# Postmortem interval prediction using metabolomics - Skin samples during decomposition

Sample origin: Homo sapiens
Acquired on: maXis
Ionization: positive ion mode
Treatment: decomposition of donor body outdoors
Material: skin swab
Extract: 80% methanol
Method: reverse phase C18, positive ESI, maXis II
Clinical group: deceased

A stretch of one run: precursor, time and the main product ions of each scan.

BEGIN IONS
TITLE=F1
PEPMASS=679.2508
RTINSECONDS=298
111.001 3
187.235 2
273.084 2
313.207 3
335.164 5
335.213 3
337.056 5
337.104 49
338.057 2
338.105 9
351.104 2
353.197 3
363.193 3
364.210 2
364.975 2
365.009 2
365.065 8
365.135 100
366.135 22
367.142 4
367.201 2
379.210 2
394.203 2
419.259 3
501.164 3
560.087 2
677.309 4
677.420 5
679.248 2
END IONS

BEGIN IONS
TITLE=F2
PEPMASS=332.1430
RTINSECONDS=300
105.034 14
111.083 24
125.091 15
133.095 12
137.098 16
141.171 21
143.109 26
148.053 16
149.058 100
149.131 16
150.051 16
155.099 33
159.069 21
179.000 14
185.104 12
218.127 15
225.189 12
231.176 12
232.214 17
244.098 14
253.196 19
253.226 14
255.192 18
275.152 15
277.221 19
278.107 12
279.188 14
279.233 12
293.196 17
295.241 12
297.181 14
297.219 15
297.237 12
312.225 26
315.201 22
326.222 17
END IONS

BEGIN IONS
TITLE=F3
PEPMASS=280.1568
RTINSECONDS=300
92.060 20
95.072 19
99.082 7
109.094 15
111.113 33
121.069 22
121.109 26
139.041 16
141.076 19
149.070 17
155.042 14
157.095 17
161.133 22
163.114 20
177.132 20
178.157 26
179.101 14
182.121 26
183.135 27
205.011 20
207.145 14
223.157 16
227.064 16
239.202 18
243.140 22
243.209 18
245.230 21
261.136 23
261.178 19
261.219 24
262.145 20
262.242 25
263.183 20
263.235 30
280.158 100
END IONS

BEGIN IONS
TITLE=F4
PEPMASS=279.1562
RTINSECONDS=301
93.062 7
105.021 12
107.085 14
137.102 9
141.121 21
145.104 11
155.069 9
159.112 13
163.058 8
163.152 10
164.134 7
165.125 12
181.077 10
193.094 3
205.171 18
211.117 7
223.173 11
233.216 15
234.223 7
239.064 6
243.218 8
245.009 8
245.053 10
261.076 3
261.143 13
261.193 12
261.225 13
262.180 13
262.198 16
263.140 12
263.164 13
277.129 8
277.209 26
279.158 100
END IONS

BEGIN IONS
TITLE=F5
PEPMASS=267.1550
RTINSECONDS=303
93.073 7
146.016 5
157.104 7
167.135 9
175.152 7
177.085 9
179.141 3
183.096 5
191.186 10
209.075 9
210.117 3
230.124 5
233.180 5
245.045 11
249.152 4
249.803 3
251.185 9
253.716 4
261.056 7
265.147 10
265.226 3
267.154 100
END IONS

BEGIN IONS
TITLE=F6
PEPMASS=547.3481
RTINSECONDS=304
131.973 4
183.112 7
189.107 7
203.094 5
213.114 4
217.146 6
223.098 5
233.075 30
241.154 5
253.134 7
261.107 18
289.141 4
293.219 4
307.154 6
335.200 5
337.018 8
337.104 100
338.110 19
339.213 6
340.110 4
365.053 5
365.131 5
387.236 12
387.271 4
388.224 6
405.231 5
409.250 5
510.289 4
512.305 5
527.007 4
529.300 5
529.334 12
531.385 4
545.269 6
545.314 16
547.348 50
END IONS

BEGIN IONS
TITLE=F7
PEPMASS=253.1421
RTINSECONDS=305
82.946 11
95.086 11
123.098 12
153.096 14
165.039 13
169.106 13
195.100 10
196.101 14
215.062 12
235.097 8
235.175 9
247.073 7
249.081 10
250.045 10
253.141 100
END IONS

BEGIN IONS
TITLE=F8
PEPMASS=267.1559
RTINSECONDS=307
95.084 4
109.059 2
135.074 6
165.062 4
181.119 5
197.140 4
208.092 6
227.007 3
238.227 4
247.247 5
248.070 4
249.226 4
250.178 5
251.127 6
251.175 7
265.133 4
265.257 2
267.154 100
END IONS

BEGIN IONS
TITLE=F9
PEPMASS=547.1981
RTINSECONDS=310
93.073 5
166.029 4
190.123 6
191.142 4
213.107 4
221.077 9
231.092 5
233.080 18
244.080 4
247.141 5
262.110 5
265.143 4
273.177 5
295.083 4
307.188 5
321.146 4
331.103 4
333.168 4
335.187 6
337.100 100
337.757 6
338.108 24
338.205 5
339.085 6
339.118 5
353.164 5
365.144 5
369.114 4
401.212 6
512.286 5
544.089 4
544.384 4
545.171 5
545.259 6
545.310 9
545.357 20
END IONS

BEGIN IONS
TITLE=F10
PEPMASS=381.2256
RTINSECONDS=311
119.091 16
127.114 11
147.068 13
165.075 10
166.993 16
167.109 14
171.121 11
183.034 11
186.124 10
191.106 15
193.057 11
193.102 12
198.113 10
200.117 11
201.057 21
223.063 10
238.110 17
245.131 12
249.166 14
251.139 15
257.145 14
263.188 11
265.148 12
267.018 12
267.075 14
305.160 11
309.019 13
317.201 12
319.220 11
364.200 12
364.228 10
364.295 11
365.152 12
379.154 13
379.232 36
381.224 100
END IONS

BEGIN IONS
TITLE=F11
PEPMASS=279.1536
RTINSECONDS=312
79.040 6
85.098 7
97.095 5
151.148 6
164.123 6
173.136 7
175.154 6
179.176 7
181.156 7
182.026 5
191.087 5
192.080 5
219.055 4
233.118 6
233.138 6
237.090 4
258.083 4
262.231 8
263.170 4
263.245 12
277.132 4
277.223 7
277.252 6
279.153 100
END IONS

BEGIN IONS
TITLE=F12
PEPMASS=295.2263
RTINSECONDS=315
91.050 11
93.069 11
95.087 12
99.079 12
109.096 11
121.106 8
123.123 18
125.063 11
125.093 11
127.112 9
135.075 15
135.115 7
141.134 14
149.131 14
151.097 9
157.107 8
161.126 12
173.131 9
175.117 15
178.157 9
181.083 8
181.119 8
185.133 8
189.109 24
189.154 9
193.141 8
195.140 12
232.205 9
250.179 8
259.200 17
261.228 10
277.212 100
278.219 14
279.231 23
293.143 9
293.178 13
END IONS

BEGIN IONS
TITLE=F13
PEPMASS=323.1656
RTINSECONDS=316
95.087 4
133.070 5
141.169 3
147.083 5
148.081 3
151.076 10
161.060 5
167.141 4
168.077 5
169.124 4
175.054 3
175.074 4
176.078 15
177.090 7
178.088 3
183.089 4
185.090 4
188.089 3
193.089 6
194.081 3
207.093 4
217.074 4
227.102 4
230.130 4
235.075 4
241.055 3
249.095 4
251.157 3
259.160 8
259.174 8
259.209 4
260.185 3
287.160 4
321.164 9
321.204 35
323.164 100
END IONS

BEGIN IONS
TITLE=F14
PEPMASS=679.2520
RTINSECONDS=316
109.070 2
225.115 2
249.143 3
261.089 2
284.163 2
321.204 4
335.215 3
336.204 2
337.100 58
337.234 7
338.109 10
339.112 3
341.185 2
365.133 100
365.221 7
366.142 23
366.225 4
367.149 4
367.213 4
367.248 4
371.180 3
376.191 3
419.219 2
421.188 2
440.192 2
461.211 2
493.243 3
577.358 2
595.278 2
659.400 2
663.432 2
675.369 2
676.405 2
677.356 5
677.445 3
679.244 3
END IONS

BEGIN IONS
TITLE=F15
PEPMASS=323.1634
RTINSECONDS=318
91.053 10
107.048 18
123.009 8
125.056 10
132.083 11
147.082 8
147.120 8
149.101 8
151.085 10
161.048 9
169.123 9
176.080 27
185.090 7
199.169 16
201.111 8
202.101 15
204.109 7
214.099 8
216.117 9
221.136 7
222.010 8
233.894 8
234.058 9
255.164 10
259.165 8
268.082 7
274.151 8
281.145 9
283.218 8
285.234 11
305.254 8
309.199 8
321.114 26
321.164 35
321.207 34
323.164 100
END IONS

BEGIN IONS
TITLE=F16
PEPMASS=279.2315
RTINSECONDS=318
93.050 69
109.096 46
111.039 46
121.067 45
121.086 36
123.115 100
127.112 67
130.994 37
132.985 35
135.083 44
135.112 43
139.106 36
141.137 35
151.109 46
161.122 44
165.170 37
167.065 36
167.143 62
169.055 37
177.138 27
179.072 29
181.111 59
201.166 46
205.179 51
218.085 35
218.128 62
233.216 50
245.228 48
251.214 39
260.202 34
261.236 58
262.042 42
262.229 19
263.156 59
277.165 41
277.218 32
END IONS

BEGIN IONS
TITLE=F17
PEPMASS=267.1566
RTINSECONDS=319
113.060 12
121.080 14
169.124 10
189.121 8
189.154 5
206.150 5
227.961 9
233.053 8
235.078 9
245.042 10
247.053 10
248.204 6
248.247 8
249.145 10
256.049 9
261.115 8
265.190 11
267.154 100
END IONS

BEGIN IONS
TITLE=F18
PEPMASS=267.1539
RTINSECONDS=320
121.092 7
177.126 5
209.086 6
227.039 5
249.105 10
251.125 6
263.322 6
265.100 7
265.157 6
265.195 4
267.154 100
END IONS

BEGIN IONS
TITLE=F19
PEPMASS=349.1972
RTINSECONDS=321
85.062 14
121.090 19
124.047 7
143.087 23
152.133 14
165.123 11
171.092 15
181.123 15
182.999 9
183.114 18
221.191 14
221.999 12
233.097 10
233.188 19
236.094 20
236.207 13
238.996 11
263.060 8
272.170 12
291.182 9
305.126 9
307.140 12
315.172 5
323.186 16
328.132 4
330.288 10
333.255 9
347.187 13
349.195 100
END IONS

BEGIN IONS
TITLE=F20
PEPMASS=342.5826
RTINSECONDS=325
81.054 2
102.055 2
104.991 3
105.034 100
106.035 8
125.079 2
148.064 3
149.061 75
150.067 6
163.076 25
171.101 2
176.974 3
182.979 2
200.984 3
212.985 5
220.974 2
238.993 15
240.001 3
265.015 7
266.017 2
267.015 4
280.947 3
281.031 4
282.030 2
283.024 64
284.033 7
285.030 3
306.056 3
325.226 4
340.108 5
END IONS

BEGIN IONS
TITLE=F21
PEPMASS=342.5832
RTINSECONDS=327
105.008 12
105.034 100
106.035 5
149.061 83
150.068 10
151.044 5
161.087 5
163.074 61
164.077 10
165.126 4
187.075 9
195.005 4
212.974 9
228.974 5
231.178 6
232.002 4
238.998 33
240.957 5
264.968 5
264.994 6
265.015 6
267.016 7
271.022 4
281.037 8
281.997 6
282.942 5
283.025 86
284.029 5
285.026 9
305.208 5
308.093 6
317.007 5
325.233 8
340.120 6
340.245 7
341.077 5
END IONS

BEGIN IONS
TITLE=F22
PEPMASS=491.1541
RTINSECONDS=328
105.033 44
107.088 11
136.124 13
149.059 52
150.064 21
160.990 27
161.988 22
193.178 12
197.002 19
215.026 21
231.107 12
235.078 13
249.010 10
249.043 22
267.053 27
273.066 13
279.129 10
285.164 12
292.219 12
299.261 14
319.200 18
329.184 11
334.095 100
335.164 27
337.112 24
355.074 12
355.170 12
371.070 15
373.227 17
381.245 11
455.296 12
475.010 24
475.095 46
489.250 25
489.286 38
489.324 15
END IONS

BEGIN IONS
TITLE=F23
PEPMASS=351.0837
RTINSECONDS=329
95.084 4
105.034 16
116.981 11
119.085 18
149.051 30
149.126 17
150.064 27
154.948 13
159.120 10
165.130 8
205.050 10
215.015 17
225.134 14
243.212 10
247.177 10
251.161 12
252.167 10
261.216 17
276.151 8
285.175 7
289.080 13
291.143 14
309.095 14
319.111 12
327.059 11
327.132 10
329.044 8
333.189 18
335.191 12
335.326 4
343.120 6
343.162 9
348.233 10
349.195 52
349.237 10
351.085 100
END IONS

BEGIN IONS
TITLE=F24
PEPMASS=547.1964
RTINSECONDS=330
97.060 2
105.034 2
133.092 2
133.968 2
142.092 2
143.109 2
207.141 2
231.082 2
233.060 10
234.062 3
234.089 5
247.100 3
250.125 3
251.136 4
257.155 2
261.104 2
267.107 3
331.152 2
337.103 100
338.058 4
338.107 19
339.119 3
345.231 2
363.199 2
367.296 2
383.212 2
393.210 2
413.315 2
459.301 3
471.312 2
510.267 3
513.336 3
531.310 2
544.324 4
545.272 3
545.309 8
END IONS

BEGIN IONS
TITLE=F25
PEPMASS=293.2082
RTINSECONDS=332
79.111 44
97.059 77
105.034 34
107.088 56
123.046 47
135.112 54
149.057 100
150.060 98
151.101 34
189.107 42
207.117 50
219.114 30
223.121 54
229.111 42
256.180 40
257.163 36
265.214 24
275.132 32
277.157 49
277.224 39
291.187 84
END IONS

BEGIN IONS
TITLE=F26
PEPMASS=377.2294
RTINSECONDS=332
135.040 15
149.062 53
150.067 32
175.086 10
177.133 19
183.128 16
191.104 19
213.040 22
213.171 22
231.124 19
235.084 7
241.043 14
249.046 22
249.164 9
255.940 7
267.052 6
267.097 10
267.150 11
268.166 19
269.195 10
279.138 14
289.244 14
303.135 11
317.051 17
319.139 18
340.237 11
341.250 13
355.213 14
357.200 11
361.291 16
373.328 9
375.216 11
375.253 22
377.229 100
END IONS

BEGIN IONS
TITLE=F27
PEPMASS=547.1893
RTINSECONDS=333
132.090 4
139.069 3
167.098 4
187.143 3
189.113 4
219.801 3
233.053 11
233.078 12
234.077 4
238.198 3
245.142 3
246.147 4
249.123 5
261.115 5
263.149 3
267.148 3
279.155 4
309.171 3
337.104 100
337.203 7
337.233 5
338.107 30
339.108 7
339.205 3
357.188 5
361.225 5
369.193 4
419.208 4
428.268 3
439.243 4
511.326 4
532.347 4
544.329 7
545.155 3
545.321 14
545.367 7
END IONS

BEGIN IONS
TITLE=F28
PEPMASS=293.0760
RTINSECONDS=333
107.087 28
111.050 38
121.098 36
125.094 37
157.103 31
166.121 24
177.103 18
189.111 34
191.075 17
191.180 32
201.230 16
204.170 19
219.194 22
231.216 30
235.144 23
242.097 18
247.087 24
259.758 22
260.112 6
261.996 6
267.034 17
274.167 22
275.105 24
275.221 27
277.165 27
277.219 26
291.139 22
291.194 40
293.073 100
END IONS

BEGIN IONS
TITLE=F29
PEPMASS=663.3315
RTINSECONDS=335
99.036 3
149.064 3
192.052 3
196.103 3
221.218 3
233.075 10
249.116 6
281.242 6
299.255 6
300.256 5
309.132 3
309.291 3
317.266 4
319.179 3
335.174 3
335.227 9
337.102 100
337.244 6
338.107 4
339.258 9
347.174 3
349.162 6
349.199 5
353.098 13
363.196 3
365.131 3
365.207 3
369.170 3
411.067 3
425.299 3
475.195 3
563.289 3
661.303 3
661.348 4
661.412 3
663.340 45
END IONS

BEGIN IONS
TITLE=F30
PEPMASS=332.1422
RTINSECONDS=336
105.030 26
121.031 15
142.136 4
148.981 5
149.058 100
149.102 5
150.068 10
160.983 4
165.053 32
166.055 8
167.080 7
167.115 5
169.123 5
177.006 4
187.111 8
201.110 5
217.137 7
219.001 4
253.212 5
258.162 7
261.217 6
267.079 4
269.107 4
270.251 4
271.110 6
279.178 4
288.133 4
296.233 4
296.297 4
299.263 4
313.166 4
315.120 10
315.191 8
316.100 4
330.170 4
330.308 5
END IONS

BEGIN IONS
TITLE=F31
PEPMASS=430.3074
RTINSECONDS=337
93.067 19
109.069 16
121.099 18
130.051 82
148.028 13
148.063 100
149.067 18
151.038 18
161.120 14
166.090 14
173.096 20
181.053 15
190.102 15
201.146 12
227.137 15
234.007 14
237.168 14
251.113 14
251.162 14
265.217 13
265.243 39
266.146 12
271.067 15
276.194 15
284.075 19
286.160 17
300.248 14
356.236 12
360.116 14
372.223 14
407.039 12
412.302 95
413.041 14
413.312 32
428.221 13
428.285 22
END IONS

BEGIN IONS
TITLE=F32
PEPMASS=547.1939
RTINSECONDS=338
161.121 5
175.094 3
189.110 6
231.063 7
233.071 17
237.111 3
247.183 5
253.106 3
274.208 4
277.080 3
277.213 4
281.139 3
285.075 3
327.181 3
333.161 4
333.211 3
335.175 7
336.991 4
337.030 4
337.103 100
337.242 7
338.105 25
341.273 3
350.152 3
371.260 4
381.217 4
405.208 3
433.236 5
448.076 3
475.385 4
529.341 4
531.198 3
544.343 4
545.247 3
545.306 10
545.344 10
END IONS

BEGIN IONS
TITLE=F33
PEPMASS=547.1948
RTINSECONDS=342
93.072 3
125.093 3
159.096 3
162.098 5
163.107 3
172.083 3
179.033 3
181.101 3
197.052 3
205.108 3
233.078 4
234.093 3
240.081 3
271.154 2
274.065 4
277.183 2
305.110 4
333.154 3
336.225 3
337.102 100
338.109 18
339.078 4
339.107 3
366.106 3
370.172 3
398.148 5
403.200 3
407.242 2
431.204 2
503.323 2
511.323 3
527.297 3
527.367 6
544.346 2
545.298 6
545.358 16
END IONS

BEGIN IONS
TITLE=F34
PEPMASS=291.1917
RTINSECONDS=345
91.049 14
97.104 12
128.874 5
136.083 12
163.016 11
165.132 14
175.007 4
179.122 10
183.117 10
193.134 7
195.164 7
206.168 9
238.215 8
245.072 9
246.086 13
251.162 19
255.229 9
269.050 10
275.216 15
289.148 11
291.190 100
END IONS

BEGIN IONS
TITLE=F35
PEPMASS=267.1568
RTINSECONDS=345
100.084 5
107.089 3
121.104 6
123.074 6
137.093 8
155.111 5
177.820 3
229.040 7
231.133 2
249.111 3
249.141 3
249.231 5
251.157 5
251.198 20
262.047 7
265.123 8
265.151 8
267.154 100
END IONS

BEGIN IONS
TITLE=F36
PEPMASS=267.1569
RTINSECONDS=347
111.071 10
115.112 8
125.129 9
141.134 6
155.113 8
155.144 7
155.969 7
183.146 7
187.150 4
197.950 6
203.185 10
205.162 3
205.201 13
207.210 5
212.067 6
231.178 7
231.204 17
233.191 5
247.095 8
249.109 7
249.135 18
249.191 8
249.218 24
251.179 7
251.203 5
267.156 100
END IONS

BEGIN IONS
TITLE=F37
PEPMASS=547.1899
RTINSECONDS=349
97.063 9
133.082 6
139.032 6
164.154 7
171.101 6
214.085 9
225.121 6
233.076 37
234.073 8
246.179 8
248.134 8
249.138 7
261.066 12
261.117 11
269.149 7
274.180 8
292.163 6
305.211 8
323.258 6
327.233 7
335.225 9
337.027 7
337.107 100
338.101 27
346.172 7
358.870 8
385.219 6
416.234 7
459.298 6
467.162 7
525.325 6
529.384 7
544.336 7
544.423 6
545.226 8
545.346 32
END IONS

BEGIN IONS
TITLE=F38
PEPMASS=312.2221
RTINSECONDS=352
97.098 14
105.031 12
123.112 13
125.057 17
137.127 14
139.070 11
149.055 38
151.115 14
153.047 10
163.072 12
177.131 15
179.140 10
181.069 13
207.200 19
231.187 12
233.225 16
237.127 12
238.997 18
247.208 35
252.164 11
257.173 12
266.959 17
267.238 14
268.097 18
275.128 16
275.194 39
277.212 31
291.038 12
293.205 100
295.076 10
295.136 20
295.173 15
295.244 16
296.221 20
310.203 11
312.219 14
END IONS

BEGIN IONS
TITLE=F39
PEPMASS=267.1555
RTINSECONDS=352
83.039 8
91.054 8
123.113 6
155.152 7
205.132 2
223.203 10
230.959 7
240.103 4
240.226 3
243.084 8
246.060 8
249.161 10
249.209 7
251.167 8
251.198 7
259.986 6
265.249 12
267.155 100
END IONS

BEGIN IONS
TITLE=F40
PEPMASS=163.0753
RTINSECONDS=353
105.018 100
105.036 81
107.077 70
END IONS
